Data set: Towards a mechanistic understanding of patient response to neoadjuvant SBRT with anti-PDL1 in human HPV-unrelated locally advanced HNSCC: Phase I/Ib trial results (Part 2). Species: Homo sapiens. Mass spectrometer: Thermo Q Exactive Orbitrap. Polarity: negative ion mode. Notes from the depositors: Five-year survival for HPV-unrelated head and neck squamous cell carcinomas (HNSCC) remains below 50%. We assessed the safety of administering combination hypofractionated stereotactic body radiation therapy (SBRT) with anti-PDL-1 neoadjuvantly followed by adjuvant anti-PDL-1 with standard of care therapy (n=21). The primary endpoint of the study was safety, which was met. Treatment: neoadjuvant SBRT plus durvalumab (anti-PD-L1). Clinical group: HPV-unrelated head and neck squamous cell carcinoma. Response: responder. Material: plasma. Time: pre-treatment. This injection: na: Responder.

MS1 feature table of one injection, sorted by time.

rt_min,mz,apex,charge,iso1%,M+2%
4.06,170.046,9.3e3,-,-,-
4.06,98.954,8.1e3,-,-,-
4.06,183.102,7.7e3,-,-,-
4.06,165.055,7.2e3,-,-,-
4.06,272.883,6.8e4,-,-,-
4.06,156.920,4.5e4,-,-,-
4.06,295.004,2.5e4,-,-,-
4.06,270.960,1.8e4,-,-,-
4.06,94.924,1.7e4,-,-,-
4.06,76.957,1.7e4,-,-,-
4.06,190.061,1.3e4,-,-,-
4.06,151.069,1.1e4,-,-,-
4.06,200.910,1.1e4,-,-,-
4.06,114.055,9.1e3,-,-,-
4.07,192.077,1.9e4,-,-,-
4.07,220.913,1.9e4,-,-,-
4.07,123.066,1.3e4,-,-,-
4.07,152.082,1.3e4,-,-,-
4.07,232.083,1.2e4,-,-,-
4.07,199.062,1.1e4,-,-,-
4.07,116.078,9.1e3,-,-,-
4.07,368.984,7.8e3,-,-,-
4.08,116.971,3.1e4,-,-,-
4.08,246.981,1.4e4,-,-,-
4.08,118.968,1.2e4,-,-,-
4.08,96.983,9.9e3,-,-,-
4.08,99.005,1.5e5,-,-,-
4.08,166.993,5.8e4,-,-,-
4.08,280.989,3.3e4,-,-,-
4.08,107.037,3.1e4,-,-,-
4.08,206.897,2.9e4,-,-,-
4.08,178.902,2.7e4,-,-,-
4.08,164.956,2.6e4,-,-,-
4.08,108.044,2.0e4,-,-,-
4.08,122.966,1.9e4,-,-,-
4.08,174.886,1.6e4,-,-,-
4.08,166.956,1.4e4,-,-,-
4.08,230.104,1.3e4,-,-,-
4.08,178.972,1.2e4,-,-,-
4.08,182.988,1.1e4,-,-,-
4.08,222.936,1.1e4,-,-,-
4.09,162.959,4.5e4,-,-,-
4.09,204.970,3.2e4,-,-,-
4.09,180.925,2.2e4,-,-,-
4.09,194.988,2.1e4,-,-,-
4.09,164.977,1.3e4,-,-,-
4.09,93.021,1.2e4,-,-,-
4.09,208.920,1.2e4,-,-,-
4.09,274.976,1.1e4,-,-,-
4.09,199.133,1.1e4,-,-,-
4.10,209.004,9.3e3,-,-,-
4.11,135.055,5.8e4,-,-,-
4.11,188.938,2.1e4,-,-,-
4.11,228.931,1.8e4,-,-,-
4.11,204.088,1.7e4,-,-,-
4.11,184.915,1.7e4,-,-,-
4.11,172.051,1.4e4,-,-,-
4.11,178.962,1.3e4,-,-,-
4.11,185.046,9.4e3,-,-,-
4.11,134.972,1.3e5,-,-,-
4.11,163.061,1.2e5,1,10,-
4.11,176.983,8.5e4,-,-,-
4.11,152.977,7.8e4,-,-,-
4.11,102.955,6.9e4,-,-,-
4.11,133.039,6.0e4,-,-,-
4.11,190.954,4.7e4,-,-,-
4.11,144.922,4.3e4,-,-,-
4.11,178.061,4.2e4,-,-,-
4.11,74.960,3.9e4,-,-,-
4.11,117.044,2.6e4,-,-,-
4.11,137.045,2.4e4,-,-,-
4.11,156.954,1.9e4,-,-,-
4.11,180.972,1.8e4,-,-,-
4.11,176.045,1.8e4,-,-,-
4.11,150.961,1.5e4,-,-,-
4.11,228.088,1.4e4,-,-,-
4.11,219.088,1.4e4,-,-,-
4.11,154.927,1.2e4,-,-,-
4.11,154.935,1.2e4,-,-,-
4.11,273.023,1.1e4,-,-,-
4.11,128.979,1.1e4,-,-,-
4.11,188.887,1.1e4,-,-,-
4.11,140.001,1.1e4,-,-,-
4.11,200.057,1.0e4,-,-,-
4.11,272.958,1.0e4,-,-,-
4.11,80.915,8.0e3,-,-,-
4.12,105.044,2.1e5,-,-,-
4.12,134.035,2.1e5,1,7,-
4.12,140.985,2.0e5,-,-,-
4.12,148.050,1.9e5,1,9,-
4.12,162.066,7.4e4,-,-,-
4.12,175.061,6.6e4,-,-,-
4.12,104.024,6.1e4,-,-,-
4.12,164.045,5.7e4,-,-,-
4.12,160.050,4.8e4,-,-,-
4.12,218.949,4.7e4,-,-,-
4.12,151.050,4.0e4,-,-,-
4.12,193.072,3.1e4,-,-,-
4.12,232.965,3.1e4,-,-,-
4.12,234.983,2.9e4,-,-,-
4.12,152.938,2.8e4,-,-,-
4.12,184.949,2.7e4,-,-,-
4.12,254.961,2.4e4,-,-,-
4.12,128.958,2.3e4,-,-,-
4.12,92.926,2.3e4,-,-,-
4.12,216.088,2.2e4,-,-,-
4.12,151.061,2.1e4,-,-,-
4.12,214.073,1.9e4,-,-,-
4.12,142.974,1.7e4,-,-,-
4.12,198.965,1.5e4,-,-,-
4.12,118.950,1.4e4,-,-,-
4.12,157.011,1.3e4,-,-,-
4.12,207.088,1.3e4,-,-,-
4.12,164.963,1.3e4,-,-,-
4.12,194.056,1.3e4,-,-,-
4.12,217.072,1.2e4,-,-,-
4.12,176.057,1.1e4,-,-,-
4.12,369.982,1.1e4,-,-,-
4.12,163.966,1.1e4,-,-,-
4.12,142.061,1.1e4,-,-,-
4.12,214.004,9.8e3,-,-,-
4.12,218.068,9.3e3,-,-,-
4.13,94.028,4.7e4,-,-,-
4.13,187.062,3.4e4,-,-,-
4.13,174.066,2.4e4,-,-,-
4.13,143.035,1.8e4,-,-,-
4.13,158.035,1.6e4,-,-,-
4.13,97.028,7.5e3,-,-,-
4.13,149.046,6.5e4,-,-,-
4.13,146.035,4.7e4,-,-,-
4.13,166.061,4.6e4,-,-,-
4.13,167.056,1.2e4,-,-,-
4.13,114.988,1.0e4,-,-,-
4.13,119.035,9.5e3,-,-,-
4.13,126.066,8.4e3,-,-,-
4.14,194.939,1.7e4,-,-,-
4.14,188.057,1.2e4,-,-,-
4.15,203.056,1.3e4,-,-,-
4.15,218.963,1.1e4,-,-,-
4.15,402.995,1.0e4,-,-,-
4.16,191.056,2.0e4,-,-,-
4.16,149.034,1.6e4,-,-,-
4.16,165.066,1.0e4,-,-,-
4.16,221.067,7.9e3,-,-,-
4.16,121.039,9.9e4,1,8,-
4.16,139.050,5.3e4,-,-,-
4.16,231.937,3.3e4,-,-,-
4.16,179.056,3.0e4,-,-,-
4.16,240.945,2.8e4,-,-,-
4.16,129.018,2.4e4,-,-,-
4.16,205.072,2.3e4,-,-,-
4.16,259.007,2.0e4,-,-,-
4.16,122.974,1.1e4,-,-,-
4.16,163.050,1.0e4,-,-,-
4.16,149.060,9.3e3,-,-,-
4.16,111.044,8.2e3,-,-,-
4.16,171.076,7.8e3,-,-,-
4.17,238.833,2.1e4,-,-,-
4.17,207.945,1.7e4,-,-,-
4.17,153.066,1.5e4,-,-,-
4.17,137.054,1.5e4,-,-,-
4.17,181.072,1.1e4,-,-,-
4.17,154.050,7.6e3,-,-,-
4.18,147.030,1.3e4,-,-,-
4.20,173.956,2.6e4,-,-,-
4.20,92.013,1.1e4,-,-,-
4.20,196.072,8.0e3,-,-,-
4.21,108.027,9.8e3,-,-,-
4.22,153.041,9.1e3,-,-,-
4.22,145.097,8.1e3,-,-,-
4.22,184.072,7.6e3,-,-,-
4.22,188.905,6.9e3,-,-,-
4.22,125.928,6.5e3,-,-,-
4.22,118.028,6.3e3,-,-,-
4.22,176.935,6.9e3,-,-,-
4.22,154.927,6.8e3,-,-,-
4.23,156.943,6.6e3,-,-,-
4.23,183.102,5.9e3,-,-,-
4.24,209.067,7.5e3,-,-,-
4.24,188.887,6.7e3,-,-,-
4.24,253.866,5.3e3,-,-,-
4.25,136.897,1.8e4,-,-,-
4.25,256.865,8.4e3,-,-,-
4.25,196.894,7.9e3,-,-,-
4.25,200.903,6.5e3,-,-,-
4.25,174.933,6.2e3,-,-,-
4.26,299.958,7.5e3,-,-,-
4.26,338.988,7.3e3,-,-,-
4.26,149.060,7.3e3,-,-,-
4.28,147.030,1.6e4,-,-,-
4.28,117.019,9.7e3,-,-,-
4.29,131.045,1.0e4,-,-,-
4.29,93.020,4.3e3,-,-,-
4.30,112.026,5.2e3,-,-,-
4.31,132.922,4.9e4,-,-,-
4.31,96.976,3.0e4,-,-,-
4.31,83.012,6.7e3,-,-,-
4.31,118.950,6.6e3,-,-,-
4.32,187.888,7.3e3,-,-,-
4.33,129.018,1.8e4,-,-,-
4.33,198.953,1.1e4,-,-,-
4.33,161.011,9.8e3,-,-,-
4.33,178.962,9.4e3,-,-,-
4.33,200.858,7.9e3,-,-,-
4.33,174.041,7.8e3,-,-,-
4.33,151.025,6.4e3,-,-,-
4.33,140.070,6.3e3,-,-,-
4.33,106.003,6.3e3,-,-,-
4.33,130.086,5.9e3,-,-,-
4.33,156.943,5.6e3,-,-,-
4.33,163.967,5.4e3,-,-,-
4.33,154.935,5.4e3,-,-,-
4.33,130.956,5.0e3,-,-,-
4.34,100.014,6.2e3,-,-,-
4.35,134.046,6.6e3,-,-,-
4.36,96.976,2.3e4,-,-,-
4.36,190.928,8.4e3,-,-,-
4.36,144.029,6.5e3,-,-,-
4.36,142.995,5.1e3,-,-,-
4.36,118.941,5.0e3,-,-,-
4.36,93.000,4.9e3,-,-,-
4.37,131.045,1.0e4,-,-,-
4.37,256.865,6.5e3,-,-,-
4.37,124.954,5.4e3,-,-,-
4.37,173.056,4.9e3,-,-,-
4.38,142.982,6.4e3,-,-,-
4.39,148.014,6.2e3,-,-,-
4.39,188.057,5.8e3,-,-,-
4.39,116.042,5.6e3,-,-,-
4.40,130.058,6.0e3,-,-,-
4.41,299.958,6.0e3,-,-,-
4.41,209.067,5.2e3,-,-,-
4.41,181.072,4.7e3,-,-,-
4.42,212.849,6.3e3,-,-,-
4.42,76.957,6.1e3,-,-,-
4.42,110.071,5.7e3,-,-,-
4.42,174.933,5.5e3,-,-,-
4.42,165.030,4.5e3,-,-,-
4.42,107.037,6.9e3,-,-,-
4.42,183.066,6.7e3,-,-,-
4.42,163.050,4.9e3,-,-,-
4.44,157.024,4.5e3,-,-,-
4.46,128.009,6.4e3,-,-,-
4.46,116.042,5.4e3,-,-,-
4.46,145.024,5.2e3,-,-,-
4.46,172.062,4.7e3,-,-,-
4.46,121.059,4.5e3,-,-,-
4.47,294.831,6.5e3,-,-,-
4.47,169.122,5.8e3,-,-,-
4.47,76.011,5.7e3,-,-,-
4.47,152.034,5.4e3,-,-,-
4.47,142.019,5.1e3,-,-,-
4.47,154.086,4.9e3,-,-,-
4.48,92.013,5.7e3,-,-,-
4.49,131.035,1.8e4,-,-,-
4.49,131.045,9.0e3,-,-,-
4.49,145.014,8.3e3,-,-,-
4.49,178.858,7.1e3,-,-,-
4.49,148.014,6.3e3,-,-,-
4.49,139.039,6.0e3,-,-,-
4.49,259.007,5.7e3,-,-,-
4.49,121.014,5.6e3,-,-,-
4.49,142.982,4.4e3,-,-,-
4.50,105.029,5.1e3,-,-,-
4.50,232.979,4.8e3,-,-,-
4.50,124.954,4.7e3,-,-,-
4.51,96.976,2.3e4,-,-,-
4.51,190.061,5.0e3,-,-,-
4.51,145.061,4.6e3,-,-,-
4.52,76.957,5.4e3,-,-,-
4.52,106.048,5.1e3,-,-,-
4.52,209.067,4.9e3,-,-,-
4.52,138.055,4.6e3,-,-,-
4.53,79.016,6.5e3,-,-,-
4.53,106.016,6.0e3,-,-,-
4.53,93.019,4.9e3,-,-,-
4.54,131.035,1.5e4,-,-,-
4.54,173.056,5.1e3,-,-,-
4.54,163.025,4.8e3,-,-,-
4.54,126.864,4.5e3,-,-,-
4.54,108.008,3.8e3,-,-,-
4.55,119.033,6.3e3,-,-,-
4.55,239.077,6.2e3,-,-,-
4.55,171.040,6.0e3,-,-,-
4.56,131.045,9.6e3,-,-,-
4.56,158.046,5.7e3,-,-,-
4.58,167.070,5.5e3,-,-,-
4.59,174.860,6.4e3,-,-,-
4.59,145.097,5.9e3,-,-,-
4.59,169.122,5.8e3,-,-,-
4.59,139.075,5.5e3,-,-,-
4.59,125.023,5.5e3,-,-,-
4.59,299.958,5.2e3,-,-,-
4.59,165.077,5.1e3,-,-,-
4.59,164.082,5.1e3,-,-,-
4.59,285.942,5.0e3,-,-,-
4.59,172.061,4.6e3,-,-,-
4.60,136.897,1.1e4,-,-,-
4.60,190.954,5.6e3,-,-,-
4.60,142.061,5.0e3,-,-,-
4.60,145.061,4.8e3,-,-,-
4.61,68.995,3.9e3,-,-,-
4.62,123.007,6.1e3,-,-,-
4.62,166.025,5.8e3,-,-,-
4.62,131.035,1.7e4,-,-,-
4.62,129.018,1.3e4,-,-,-
4.62,201.077,6.8e3,-,-,-
4.62,256.846,6.7e3,-,-,-
4.62,151.025,6.5e3,-,-,-
4.62,105.959,6.5e3,-,-,-
4.62,152.034,6.4e3,-,-,-
4.62,180.972,6.3e3,-,-,-
4.62,129.988,5.9e3,-,-,-
4.62,202.072,5.3e3,-,-,-
4.63,377.005,7.3e3,-,-,-
4.63,93.000,6.0e3,-,-,-
4.63,209.067,5.9e3,-,-,-
4.63,346.055,5.7e3,-,-,-
4.63,153.091,5.3e3,-,-,-
4.63,118.941,5.2e3,-,-,-
4.63,172.141,4.9e3,-,-,-
4.63,142.019,4.5e3,-,-,-
4.63,96.031,4.4e3,-,-,-
4.63,163.966,4.1e3,-,-,-
4.65,174.889,3.7e4,-,-,-
4.65,152.885,1.3e4,-,-,-
4.65,200.858,6.1e3,-,-,-
4.65,107.037,5.6e3,-,-,-
4.65,144.040,8.4e3,-,-,-
4.65,149.054,7.8e3,-,-,-
4.65,159.040,7.6e3,-,-,-
4.65,143.035,6.2e3,-,-,-
4.65,116.070,6.0e3,-,-,-
4.65,184.985,5.2e3,-,-,-
4.65,139.075,4.9e3,-,-,-
4.65,148.039,4.7e3,-,-,-
4.65,121.059,4.2e3,-,-,-
4.67,134.024,4.9e3,-,-,-
4.67,391.021,4.5e3,-,-,-
4.67,199.097,4.4e3,-,-,-
4.68,116.042,6.1e3,-,-,-
4.69,130.058,5.0e3,-,-,-
4.70,107.995,1.2e4,-,-,-
4.70,202.987,5.1e3,-,-,-
4.70,154.013,4.8e3,-,-,-
4.70,143.035,5.5e3,-,-,-
4.71,173.056,5.3e3,-,-,-
4.71,172.105,4.9e3,-,-,-
4.71,234.983,4.8e3,-,-,-
4.71,154.086,4.7e3,-,-,-
4.72,131.045,1.1e4,-,-,-
4.72,162.019,5.9e3,-,-,-
4.72,76.957,5.8e3,-,-,-
4.72,165.077,5.6e3,-,-,-
4.72,128.009,5.4e3,-,-,-
4.72,196.854,4.4e3,-,-,-
4.73,161.937,5.8e3,-,-,-
4.73,203.056,5.0e3,-,-,-
4.73,126.944,4.6e3,-,-,-
4.74,235.973,5.8e3,-,-,-
4.74,201.077,4.3e3,-,-,-
4.74,202.902,5.3e3,-,-,-
4.74,126.934,4.2e3,-,-,-
4.75,133.013,7.1e3,-,-,-
4.75,111.038,6.4e3,-,-,-
4.75,75.027,4.7e3,-,-,-
4.75,221.957,4.5e3,-,-,-
4.75,171.076,4.2e3,-,-,-
4.76,201.904,6.2e3,-,-,-
4.76,172.141,5.7e3,-,-,-
4.76,119.033,5.2e3,-,-,-
4.76,106.003,4.9e3,-,-,-
4.76,196.902,4.2e3,-,-,-
4.77,129.018,1.1e4,-,-,-
4.77,178.962,5.9e3,-,-,-
4.77,152.034,5.8e3,-,-,-
4.77,174.066,5.8e3,-,-,-
4.77,149.054,5.0e3,-,-,-
4.77,110.071,4.9e3,-,-,-
4.77,180.972,4.9e3,-,-,-
4.77,90.932,4.8e3,-,-,-
4.77,130.086,4.0e3,-,-,-
4.78,131.035,1.6e4,-,-,-
4.79,145.061,5.0e3,-,-,-
4.79,138.055,4.7e3,-,-,-
4.80,167.070,5.3e3,-,-,-
4.81,93.000,5.3e3,-,-,-
4.81,118.028,4.2e3,-,-,-
4.82,243.909,4.5e3,-,-,-
4.83,224.835,5.8e3,-,-,-
4.83,232.921,5.5e3,-,-,-
4.83,212.849,4.8e3,-,-,-
4.83,154.013,4.7e3,-,-,-
4.83,118.941,4.6e3,-,-,-
4.83,177.859,4.6e3,-,-,-
4.83,165.077,4.2e3,-,-,-
4.83,123.007,6.2e3,-,-,-
4.83,178.858,6.1e3,-,-,-
4.83,160.938,5.5e3,-,-,-
4.83,154.086,4.8e3,-,-,-
